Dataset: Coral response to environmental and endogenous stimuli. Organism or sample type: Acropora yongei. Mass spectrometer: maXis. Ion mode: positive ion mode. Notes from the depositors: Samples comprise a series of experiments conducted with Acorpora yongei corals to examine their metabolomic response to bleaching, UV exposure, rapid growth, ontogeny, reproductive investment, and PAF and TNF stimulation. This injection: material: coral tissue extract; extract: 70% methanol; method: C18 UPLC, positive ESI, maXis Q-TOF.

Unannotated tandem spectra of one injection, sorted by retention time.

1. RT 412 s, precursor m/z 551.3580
[551.3591,100]
[491.3759,12]
[353.1543,12]
[141.1273,10]
[549.2951,10]
[219.1730,10]
[209.9847,9]
[414.2671,9]
[549.3488,9]
[292.8696,9]
[351.2160,9]
[387.2709,9]
[251.2163,8]
[287.2163,8]
[477.3496,8]
[262.9260,8]
[346.8770,8]
[233.0934,7]
[254.1394,7]
[526.8926,7]
[468.0211,7]
[471.2990,7]
[512.2634,7]
[223.9154,7]
[389.2708,6]
[513.2502,6]
[405.8365,6]
[496.9346,6]
[439.2441,6]
[391.3310,6]
[549.3681,5]
[330.1630,5]
[389.1020,5]
[373.0118,5]
[503.1024,5]
[297.1320,4]

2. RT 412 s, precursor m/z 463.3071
[463.3044,100]
[337.1732,16]
[119.0891,16]
[389.1844,15]
[420.2714,14]
[243.9485,14]
[156.0740,12]
[205.1336,12]
[197.1156,12]
[314.8674,12]
[215.0880,12]
[377.2047,11]
[373.2809,10]
[438.1853,10]
[323.1886,9]
[404.2945,9]
[206.0667,9]
[288.1649,9]
[307.0486,9]
[393.2230,9]
[437.1236,9]
[354.0450,8]
[357.2238,8]
[379.7685,8]
[366.8759,8]
[442.1895,8]
[446.3002,8]
[363.0512,7]
[365.1588,7]
[299.0321,7]
[419.1706,7]
[434.7510,7]
[264.8917,6]
[461.3545,6]
[451.2074,6]
[240.1063,6]

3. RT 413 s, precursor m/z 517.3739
[517.3722,100]
[95.0830,10]
[158.9600,10]
[191.0689,9]
[371.8292,9]
[272.3152,8]
[353.1172,8]
[164.1188,8]
[308.9768,8]
[297.1974,7]
[261.0804,7]
[317.1033,7]
[339.8999,7]
[193.9184,7]
[350.9403,7]
[246.0357,7]
[418.4011,6]
[179.1060,6]
[221.1102,6]
[268.1342,6]
[401.1038,6]
[178.9915,6]
[429.1963,6]
[431.3496,6]
[305.1338,5]
[336.9454,5]
[335.2051,5]
[371.1656,5]
[418.2993,4]
[315.8925,4]
[489.3688,4]
[479.1169,3]
[280.9441,3]
[475.3475,3]
[432.6500,3]

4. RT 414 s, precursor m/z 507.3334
[507.3320,100]
[371.1683,6]
[383.0997,6]
[439.1443,6]
[465.2357,6]
[121.0671,6]
[227.0593,5]
[350.2174,5]
[403.8547,5]
[405.7967,5]
[359.7977,5]
[393.8984,5]
[269.2075,5]
[415.3577,5]
[107.9663,5]
[188.9183,5]
[487.3809,5]
[135.0034,5]
[206.0811,5]
[231.1107,5]
[279.8044,5]
[270.3188,4]
[315.7970,4]
[466.2149,4]
[501.1014,4]
[504.3678,4]
[253.0968,4]
[295.1390,4]
[346.0919,4]
[135.0728,4]
[169.9729,4]
[175.9585,4]
[375.2563,4]
[133.0887,4]
[173.0797,4]
[238.9915,4]

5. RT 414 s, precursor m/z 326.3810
[326.3795,100]
[186.2221,24]
[187.2234,19]
[181.0850,13]
[239.9061,13]
[146.0613,10]
[163.9175,10]
[209.0083,9]
[176.9366,9]
[149.0298,9]
[184.2076,9]
[232.9386,9]
[130.9621,8]
[189.1563,8]
[205.0710,8]
[252.9322,8]
[191.9861,8]
[197.0990,8]
[234.9384,8]
[304.8558,7]
[193.0492,7]
[309.1342,7]
[121.1087,7]
[198.9164,7]
[121.0299,7]
[218.9375,7]
[175.0331,6]
[242.9147,6]
[251.2386,6]
[260.9743,5]
[132.0804,4]
[324.2666,4]
[176.1486,4]

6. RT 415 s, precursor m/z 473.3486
[473.3434,100]
[455.3038,11]
[145.0238,8]
[390.8388,7]
[249.1196,7]
[198.9272,6]
[384.8811,6]
[281.1703,6]
[139.0753,6]
[317.3047,6]
[222.9334,5]
[305.1471,5]
[441.3021,5]
[369.1470,5]
[453.1237,5]
[167.0789,5]
[406.8830,5]
[413.3416,5]
[123.0810,4]
[387.3251,4]
[331.1360,4]
[387.2820,4]
[304.2508,4]
[431.3420,4]
[339.1548,4]
[173.1317,3]
[111.0692,3]
[378.2917,2]

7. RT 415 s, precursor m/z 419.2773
[419.2762,100]
[215.0614,13]
[191.0823,13]
[183.1014,13]
[157.0450,11]
[238.9817,10]
[259.9138,10]
[296.8641,10]
[267.1309,10]
[417.2616,10]
[97.0588,10]
[113.0559,10]
[309.2025,10]
[315.1777,10]
[294.1333,9]
[317.2125,9]
[363.2251,9]
[257.8932,8]
[359.9442,8]
[399.2557,7]
[332.8657,7]
[378.3033,7]
[237.1118,7]
[311.1488,6]
[298.2750,6]
[401.2624,6]
[403.2541,6]
[333.6540,5]
[293.1451,5]

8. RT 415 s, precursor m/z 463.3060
[294.3219,100]
[336.1415,46]
[402.8865,44]
[173.0845,43]
[335.1242,42]
[401.2544,41]
[303.3766,39]
[155.1081,38]
[309.1545,37]
[320.9915,37]
[333.1671,37]
[424.2826,36]
[313.3256,35]
[399.3233,35]
[282.1423,33]
[392.2995,33]
[461.2726,32]
[325.9200,30]
[401.1747,30]
[310.1491,28]
[374.3000,28]
[123.0390,27]
[312.3329,27]
[412.8580,27]
[155.0105,24]
[195.0587,24]
[379.1360,24]
[420.8299,23]
[271.0975,20]
[337.1493,15]
[396.2472,12]
[291.1077,12]

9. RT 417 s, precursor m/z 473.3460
[473.3413,100]
[385.2206,16]
[249.1760,16]
[279.0818,16]
[379.8608,16]
[295.9936,15]
[360.0044,15]
[232.9349,15]
[345.8799,14]
[387.2348,14]
[471.3585,14]
[326.9194,13]
[292.9201,12]
[359.9175,12]
[386.2681,12]
[406.9349,12]
[149.1266,12]
[417.3097,12]
[213.1859,11]
[397.2617,11]
[268.9488,11]
[293.1586,11]
[363.8965,11]
[158.9636,10]
[298.8595,10]
[194.9335,10]
[334.2321,9]
[337.2112,9]
[233.0868,9]
[388.3047,8]
[394.3082,8]
[408.8522,8]
[425.1929,8]
[368.0044,8]
[415.2754,8]
[407.6579,6]

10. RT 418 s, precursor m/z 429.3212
[429.3183,100]
[265.1865,13]
[258.8789,12]
[158.9609,12]
[178.9993,12]
[379.8654,11]
[407.3534,11]
[180.9349,10]
[231.9311,10]
[161.0180,9]
[427.2111,9]
[315.1906,8]
[331.9155,8]
[312.3052,8]
[182.1335,7]
[227.8726,7]
[321.2594,7]
[311.2973,7]
[316.1895,7]
[246.9072,7]
[333.2075,7]
[194.0901,6]
[329.9207,6]
[367.1809,6]
[415.2195,5]
[330.9264,5]
[220.9561,5]
[220.9354,3]

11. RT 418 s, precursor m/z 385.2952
[385.2896,100]
[224.9021,17]
[114.0889,16]
[124.9917,16]
[168.0452,16]
[268.9722,16]
[209.0744,15]
[260.9612,15]
[124.0080,12]
[280.8972,11]
[255.8809,11]
[323.1599,11]
[313.1252,10]
[207.0620,9]
[287.1286,9]
[217.0832,8]
[325.6727,7]
[263.0938,6]
[311.1844,6]
[312.8365,5]

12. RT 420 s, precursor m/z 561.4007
[561.3990,100]
[448.8180,20]
[293.1047,19]
[434.8507,18]
[304.1541,18]
[382.8425,16]
[482.2320,16]
[332.9279,14]
[318.8741,13]
[454.8970,13]
[545.4028,13]
[425.1405,12]
[559.5009,12]
[180.0340,12]
[319.2296,12]
[334.2147,12]
[425.2103,12]
[254.8855,11]
[521.3116,11]
[302.1479,11]
[307.2091,10]
[400.8526,10]
[470.2929,10]
[220.9444,10]
[395.1038,10]
[336.2296,9]
[381.1855,9]
[543.3041,9]
[421.2921,9]
[505.3503,8]
[559.3409,8]
[500.3744,7]
[517.4157,7]
[305.2032,5]
[476.2676,5]

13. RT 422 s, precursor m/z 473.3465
[473.3445,100]
[294.1703,20]
[293.1673,20]
[333.1783,14]
[458.3753,14]
[471.3183,12]
[471.1863,12]
[295.9050,11]
[347.1511,11]
[199.1268,11]
[334.8951,11]
[227.9716,10]
[357.9612,10]
[328.9020,10]
[249.1449,10]
[268.9199,10]
[333.0366,10]
[405.2952,9]
[309.8831,8]
[431.2597,7]
[405.1670,6]
[327.1538,6]
[360.2050,6]
[450.7126,6]
[389.8755,5]
[425.3002,5]
[385.2446,5]
[195.0922,4]
[251.0774,4]

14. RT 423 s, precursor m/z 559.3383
[293.1740,100]
[289.1511,31]
[177.0264,18]
[375.2751,18]
[232.1371,17]
[320.8920,17]
[373.8961,16]
[203.0324,16]
[305.2412,16]
[233.0932,14]
[479.3297,14]
[256.1196,14]
[270.3185,14]
[294.1789,14]
[493.2102,12]
[231.1648,11]
[310.1038,11]
[246.1821,11]
[445.2242,11]
[559.3462,11]
[328.8587,10]
[384.2258,10]
[391.2127,10]
[412.8665,10]
[287.0914,10]
[481.4802,10]
[253.1060,9]
[307.1659,9]
[288.9253,9]
[392.0594,9]
[496.4464,9]
[476.2802,8]
[556.8815,8]
[280.9271,7]
[557.6238,6]
[502.7004,5]

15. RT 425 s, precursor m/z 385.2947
[385.2891,100]
[147.0798,12]
[148.1243,12]
[254.9480,10]
[287.1140,10]
[345.1615,9]
[101.0575,9]
[234.9495,9]
[224.9520,8]
[373.1832,8]
[319.2317,8]
[356.2225,8]
[207.1357,8]
[240.8834,8]
[118.0873,7]
[188.9092,7]
[255.1228,7]
[154.9391,7]
[217.0999,7]
[341.1138,7]
[230.9310,6]
[383.1718,6]
[219.1014,5]
[381.3509,5]
[324.3188,5]
[383.4056,5]
[381.8096,4]
[182.0307,3]
[382.3853,3]

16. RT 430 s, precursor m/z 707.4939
[707.4929,100]
[409.2273,14]
[519.3821,14]
[288.9153,13]
[302.9162,12]
[664.6193,11]
[547.7522,11]
[341.1482,10]
[702.7743,10]
[347.1438,10]
[381.2863,10]
[439.2732,10]
[539.7980,10]
[625.8254,10]
[466.8464,9]
[278.1323,9]
[341.2732,9]
[438.2061,9]
[705.5151,9]
[348.9334,9]
[381.1892,9]
[644.3818,9]
[398.8229,9]
[534.7883,9]
[351.1786,8]
[238.0507,8]
[399.2642,8]
[531.3330,8]
[580.3905,8]
[388.2348,8]
[455.0200,7]
[631.8940,7]
[300.9244,7]
[704.5269,7]
[461.9787,7]
[545.3979,7]

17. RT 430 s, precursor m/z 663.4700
[663.4668,100]
[107.9642,17]
[523.1397,16]
[336.1237,15]
[443.7979,15]
[491.3692,15]
[476.2848,14]
[265.1378,14]
[345.0114,14]
[497.3605,13]
[573.0020,13]
[333.2056,12]
[393.2940,12]
[507.3743,12]
[350.1836,12]
[427.1123,11]
[345.9102,11]
[405.3395,11]
[324.1910,11]
[129.9935,10]
[433.3164,10]
[393.2545,10]
[645.7617,10]
[304.9077,10]
[593.4223,9]
[236.9283,9]
[396.9096,8]
[327.2980,7]
[661.1914,6]
[661.4422,6]
[659.6367,5]
[589.3183,5]

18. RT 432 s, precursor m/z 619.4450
[619.4396,100]
[352.2312,12]
[266.1174,12]
[350.1762,10]
[306.1635,10]
[445.8084,10]
[617.3213,9]
[310.2092,9]
[355.2480,9]
[363.1953,9]
[416.1730,9]
[573.4357,9]
[535.7369,8]
[557.1449,8]
[195.0979,8]
[226.9153,7]
[529.6646,7]
[77.0737,7]
[212.1068,7]
[331.9010,6]
[436.2087,6]
[617.4131,6]
[493.8649,6]
[518.2988,6]
[365.1170,6]
[574.3224,6]
[478.8378,5]
[490.3419,5]
[365.2044,4]
[134.9386,4]
[363.2408,3]

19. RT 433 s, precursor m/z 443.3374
[443.3354,100]
[258.8693,20]
[441.2124,19]
[177.1245,16]
[229.0065,16]
[234.2311,15]
[387.1768,15]
[309.1970,14]
[310.2056,14]
[251.1185,14]
[313.0970,14]
[189.0112,14]
[271.1110,13]
[253.1409,13]
[280.8838,13]
[349.1862,13]
[364.8622,13]
[384.2065,13]
[386.2297,13]
[163.9173,12]
[237.1151,12]
[261.0737,12]
[209.9529,12]
[105.9574,12]
[343.1840,11]
[426.1956,11]
[441.2441,11]
[336.8355,10]
[422.9233,10]
[127.1076,8]
[188.9154,8]
[376.0583,8]
[249.1608,6]

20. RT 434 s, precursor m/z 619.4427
[619.4388,100]
[349.1733,15]
[525.0480,11]
[307.2610,10]
[133.0838,10]
[150.1297,10]
[486.8572,10]
[293.1622,9]
[371.2032,9]
[155.1057,9]
[541.2780,8]
[615.8083,8]
[220.9263,8]
[410.1734,8]
[471.3242,8]
[532.3834,8]
[322.9735,8]
[322.2695,8]
[306.2466,8]
[379.2058,8]
[309.1966,7]
[262.9289,7]
[407.4653,7]
[603.4113,7]
[395.7839,7]
[521.3199,7]
[262.1840,7]
[320.2148,7]
[359.2196,6]
[367.1957,6]
[192.9382,6]
[559.1470,6]
[417.2450,6]
[617.4688,5]
[617.4293,5]
[385.1818,4]

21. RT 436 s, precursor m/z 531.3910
[531.3854,100]
[324.8789,7]
[191.0795,6]
[199.9446,5]
[223.1292,5]
[529.3202,5]
[474.3706,5]
[494.7711,5]
[236.1290,4]
[233.0899,4]
[305.1331,4]
[384.8380,4]
[474.2753,4]
[209.0740,4]
[362.1638,4]
[344.3900,4]
[516.2474,4]
[352.8658,4]
[386.8904,4]
[373.2303,3]
[107.9640,3]
[274.9052,3]
[515.2938,3]
[362.9444,3]
[336.8241,3]
[472.2664,3]
[383.1650,2]
[482.8168,2]

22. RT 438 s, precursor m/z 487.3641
[487.3592,100]
[341.9126,6]
[419.1819,6]
[377.3283,5]
[347.2581,5]
[315.0398,5]
[308.1894,4]
[183.0663,4]
[342.8295,4]
[485.2774,4]
[217.1150,4]
[189.0874,4]
[389.0737,4]
[421.1686,4]
[194.9363,3]
[307.1945,3]
[237.0504,3]
[301.1379,3]
[420.1686,3]
[437.1935,3]
[204.9365,3]
[453.3142,3]
[320.8987,3]
[427.2390,3]
[441.0887,3]
[273.1624,3]
[305.1608,3]
[107.9660,3]
[304.0181,2]
[429.2570,2]
[472.3139,2]
[422.8080,2]
[445.1859,2]
[379.1862,2]

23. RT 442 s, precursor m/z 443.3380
[443.3338,100]
[109.1005,11]
[128.9498,11]
[273.9763,11]
[264.9503,9]
[315.1185,8]
[113.0541,8]
[441.2136,8]
[295.1939,8]
[270.8984,8]
[158.9641,8]
[335.8432,7]
[175.9480,7]
[166.1264,7]
[263.1200,7]
[441.2614,7]
[289.3488,6]
[318.7997,6]
[130.1253,6]
[437.3156,6]
[345.1264,5]
[188.9129,4]
[437.3780,4]
[211.9737,4]
[331.0210,4]
[296.9129,3]
[346.8440,3]

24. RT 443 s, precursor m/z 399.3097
[399.3091,100]
[233.2275,8]
[336.9385,8]
[231.1321,8]
[324.1989,7]
[371.9332,7]
[324.8836,7]
[207.0968,7]
[258.9242,7]
[217.1133,6]
[109.1068,6]
[121.1023,6]
[269.1327,6]
[240.9154,6]
[253.0876,5]
[364.1068,5]
[397.2448,5]
[197.1970,4]
[109.0652,4]
[226.1129,4]
[397.1761,4]
[194.9259,3]
[74.9363,2]

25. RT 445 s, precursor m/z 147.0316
[135.1025,100]
[134.0940,79]
[48.0028,23]
[131.0529,21]
[117.0734,20]
[103.9592,18]
[116.9335,17]
[124.0190,17]
[107.0747,17]
[105.0456,16]
[145.0766,16]
[106.0065,16]
[120.0827,16]
[106.0680,16]
[130.0388,15]
[103.8984,13]
[107.0047,12]
[129.0693,10]

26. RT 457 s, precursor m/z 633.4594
[633.4613,100]
[378.3196,26]
[158.9671,15]
[293.1299,13]
[330.9135,12]
[163.0758,12]
[306.1370,12]
[367.2055,12]
[288.9268,11]
[320.2736,11]
[401.2210,11]
[626.2217,11]
[345.2496,11]
[379.2119,10]
[375.3117,10]
[109.0281,9]
[351.2773,9]
[389.3119,9]
[541.2117,9]
[474.8896,9]
[531.4318,9]
[323.1900,8]
[325.9148,8]
[377.3424,8]
[574.3632,8]
[573.4382,7]
[359.8670,7]
[317.1719,7]
[377.1298,7]
[387.1904,7]
[613.4191,7]
[619.3234,7]
[388.8918,7]
[193.9330,6]
[419.2540,6]
[557.3917,5]

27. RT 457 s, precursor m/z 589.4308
[589.4312,100]
[333.2755,31]
[333.2474,11]
[251.1355,10]
[277.2150,10]
[278.1501,10]
[171.0338,10]
[431.2909,10]
[124.0462,9]
[268.8886,8]
[335.1299,8]
[319.2167,7]
[324.3646,7]
[587.3516,7]
[335.1554,7]
[460.9420,7]
[490.3309,7]
[587.4240,6]
[381.2610,6]
[541.2441,6]
[418.2277,6]
[437.2338,6]
[464.7612,6]
[478.9880,6]
[574.4299,5]
[584.2881,5]
[366.8852,5]
[412.8929,5]
[231.1388,5]
[515.6585,4]
[434.8443,4]
[450.1743,4]
[415.0714,4]
[246.9122,3]
[536.9422,3]
[579.7414,3]

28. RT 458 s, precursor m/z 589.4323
[589.4283,100]
[219.1766,11]
[304.8877,11]
[301.1394,10]
[322.2170,10]
[515.3955,9]
[210.0862,9]
[300.9218,9]
[530.3671,9]
[265.1257,8]
[333.2630,8]
[237.1005,8]
[307.1576,7]
[561.2266,7]
[278.1464,7]
[315.1226,7]
[239.2012,7]
[323.1429,7]
[335.2058,7]
[402.9402,7]
[497.8414,7]
[582.7343,7]
[387.2249,6]
[455.9175,6]
[378.3514,6]
[295.1499,6]
[349.8607,6]
[387.1584,5]
[331.2642,5]
[379.3469,5]
[405.1804,5]
[431.3273,5]
[191.1711,5]
[454.8133,5]
[521.3039,5]
[529.4142,5]

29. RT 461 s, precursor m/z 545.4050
[545.4017,100]
[435.1208,10]
[543.3926,9]
[497.3388,7]
[245.1220,7]
[381.8388,7]
[491.3697,7]
[238.9238,7]
[303.8178,7]
[295.1904,6]
[298.9120,6]
[323.8833,6]
[333.1715,6]
[483.2992,6]
[293.1424,6]
[379.2222,6]
[402.1169,6]
[419.2606,6]
[527.3638,6]
[395.0131,5]
[540.2795,5]
[359.8959,5]
[314.1476,5]
[332.8192,5]
[334.2440,5]
[236.8917,4]
[207.0594,4]
[415.2848,4]

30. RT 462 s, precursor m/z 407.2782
[407.2751,100]
[281.1733,21]
[295.1495,19]
[109.1024,14]
[135.1282,14]
[282.1772,13]
[275.1333,12]
[189.1616,12]
[151.1264,12]
[135.0426,11]
[367.1808,11]
[256.9070,10]
[262.1124,10]
[296.1558,10]
[303.1795,10]
[252.0908,10]
[206.9303,8]
[157.0027,8]
[405.1792,7]
[257.0410,7]
[249.1356,7]
[125.0162,6]
[122.0302,6]
[305.0049,6]
[213.0817,5]
[401.2071,5]
[403.9303,5]
[296.2955,5]
[295.9222,4]
[332.9133,4]
[394.1943,4]

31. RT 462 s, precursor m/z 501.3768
[501.3732,100]
[220.0695,6]
[286.1245,6]
[305.2135,6]
[194.9450,5]
[107.9745,5]
[98.0693,5]
[129.0355,5]
[346.0286,5]
[305.1683,5]
[371.1997,4]
[433.1962,4]
[399.2840,4]
[431.3549,4]
[344.8302,4]
[379.1752,4]
[428.2564,4]
[499.2929,4]
[354.8842,4]
[397.1673,4]
[223.0941,3]
[156.1337,3]
[415.3613,3]
[396.9452,3]
[270.8784,3]
[400.2748,3]
[371.1652,3]
[443.3452,3]
[455.1430,3]
[135.0010,3]
[459.3176,3]
[441.3319,3]
[322.9667,2]
[442.3651,2]
[493.9930,2]
[455.3256,1]

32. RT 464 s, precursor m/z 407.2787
[407.2728,100]
[295.1500,44]
[296.1510,13]
[351.1927,11]
[150.0271,10]
[239.8436,10]
[247.0411,9]
[297.2308,8]
[367.2830,8]
[237.1115,8]
[295.1073,8]
[230.9103,8]
[361.1757,8]
[93.0675,7]
[164.1030,7]
[301.8358,7]
[332.2701,7]
[296.1784,7]
[301.1447,7]
[299.9061,6]
[403.1698,6]
[282.1721,6]
[281.1714,6]
[395.7280,6]
[195.1002,6]
[207.1073,6]
[345.2804,5]
[348.2934,5]
[392.1572,5]
[321.1659,5]
[149.0221,5]
[226.9476,4]
[328.8508,4]
[157.0024,3]
[293.8745,3]

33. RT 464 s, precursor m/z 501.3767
[501.3721,100]
[162.0495,15]
[247.0849,12]
[150.1295,12]
[301.1428,12]
[265.0432,11]
[184.0018,10]
[333.2140,10]
[354.2613,10]
[464.1446,10]
[481.1649,10]
[320.8735,9]
[377.1271,9]
[402.3191,9]
[461.2165,8]
[211.1017,8]
[424.8398,7]
[495.3198,7]
[445.2612,7]
[371.8932,6]

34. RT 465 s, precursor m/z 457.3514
[457.3472,100]
[313.2057,17]
[138.9885,7]
[237.1209,7]
[368.2030,7]
[216.0811,7]
[217.0916,7]
[379.2366,6]
[295.1877,6]
[168.9336,6]
[331.2083,6]
[127.0760,5]
[363.2174,5]
[159.9865,5]
[303.1513,5]
[293.0428,5]
[332.2123,5]
[332.2667,5]
[392.3191,5]
[429.3313,5]
[283.1158,5]
[446.8755,5]
[387.2349,5]
[316.1323,5]
[184.0154,4]
[191.1372,4]
[135.0771,4]
[323.1915,4]
[343.1428,4]
[455.3036,4]
[399.1919,3]
[184.9886,3]
[391.2043,3]

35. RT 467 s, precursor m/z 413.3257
[413.3211,100]
[349.3235,9]
[339.2025,8]
[98.0752,8]
[313.2024,8]
[349.1636,8]
[98.9522,7]
[296.1960,7]
[275.1562,7]
[317.2056,6]
[331.2303,6]
[257.1269,6]
[188.9207,6]
[304.2648,5]
[353.2250,5]
[371.1726,5]
[158.9637,4]
[151.1287,4]
[408.4744,3]

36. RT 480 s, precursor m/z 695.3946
[695.3911,100]
[200.9509,10]
[158.9815,10]
[220.9355,9]
[421.2634,9]
[423.0176,8]
[612.5344,8]
[278.8896,8]
[577.1637,7]
[319.2544,7]
[366.2740,7]
[427.2544,7]
[441.2568,7]
[474.8571,7]
[218.9256,6]
[216.9220,6]
[693.5051,6]
[250.9136,6]
[337.2193,5]
[445.2708,5]
[151.0702,5]
[301.1282,5]
[367.3107,5]
[369.1935,5]
[497.7823,5]
[518.8834,5]
[489.2761,4]
[692.4615,4]
[688.6281,4]
[689.1453,4]
[436.1423,4]
[581.1484,4]
[550.8354,4]
[549.9763,4]
[421.4350,4]
[575.7924,4]

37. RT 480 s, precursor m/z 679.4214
[679.4183,100]
[166.9944,5]
[330.9156,4]
[288.9188,4]
[303.2697,4]
[300.0965,4]
[338.8841,4]
[537.8764,4]
[301.1800,4]
[539.3312,4]
[461.2776,3]
[295.0774,3]
[394.8823,3]
[491.3296,3]
[503.3525,3]
[345.2185,3]
[404.8589,3]
[415.8524,3]
[460.8759,3]
[677.4457,3]
[372.9043,3]
[470.8282,3]
[672.1261,3]
[324.9010,3]
[578.8144,3]
[670.7080,3]
[431.2931,2]
[618.4839,2]
[677.3007,2]
[325.2275,2]
[460.1798,2]
[378.3427,2]
[551.2746,2]
[385.2683,2]
[422.2239,2]
[428.2401,2]

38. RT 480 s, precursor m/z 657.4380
[323.1852,100]
[267.1221,71]
[268.1243,30]
[415.1736,29]
[527.3017,26]
[471.2329,23]
[324.1916,22]
[433.1860,22]
[379.2530,16]
[528.3021,15]
[219.1730,15]
[434.1888,11]
[267.1786,9]
[325.1902,9]
[352.9113,8]
[583.3986,8]
[583.3473,8]
[205.1136,8]
[107.0521,7]
[285.1340,7]
[318.1956,7]
[338.8768,7]
[421.2594,7]
[270.1387,7]
[583.3544,7]
[385.1980,7]
[260.1742,7]
[267.0078,6]
[378.3001,6]
[388.8940,6]
[416.1760,6]
[433.2295,6]
[159.0768,6]
[430.1655,6]
[584.3673,6]
[318.8811,6]

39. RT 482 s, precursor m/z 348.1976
[219.1723,100]
[317.1400,39]
[335.1485,28]
[203.1376,27]
[348.1954,25]
[277.0581,21]
[157.0228,20]
[239.0991,20]
[161.0812,19]
[176.1142,19]
[251.1187,19]
[308.2600,19]
[219.2087,18]
[238.9453,17]
[267.1314,17]
[284.9208,17]
[262.9358,16]
[336.1606,16]
[212.1417,15]
[239.1606,14]
[243.1691,14]
[264.8626,14]
[303.1762,14]
[331.2619,14]
[181.0823,14]
[158.9590,14]
[98.9761,13]
[137.0902,13]
[178.0953,13]
[236.1221,13]
[220.1762,12]
[286.2459,12]
[305.1894,12]
[211.2007,12]

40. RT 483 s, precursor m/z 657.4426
[267.1230,100]
[323.1889,43]
[219.1700,27]
[433.1794,26]
[415.1774,26]
[279.1555,19]
[471.2437,19]
[123.0789,18]
[435.1826,18]
[149.1293,17]
[232.9050,17]
[164.1161,17]
[324.1860,16]
[184.0778,16]
[301.1404,15]
[475.3385,15]
[365.1815,14]
[416.1725,14]
[434.1951,14]
[149.0589,13]
[268.1275,13]
[454.8459,13]
[573.2878,13]
[210.9143,13]
[283.9071,13]
[474.8483,13]
[434.8589,12]
[528.3049,11]
[655.4979,11]
[237.1274,11]
[285.1357,11]
[364.2770,11]
[472.2437,11]
[527.2996,11]
[296.3230,10]
[409.1266,10]
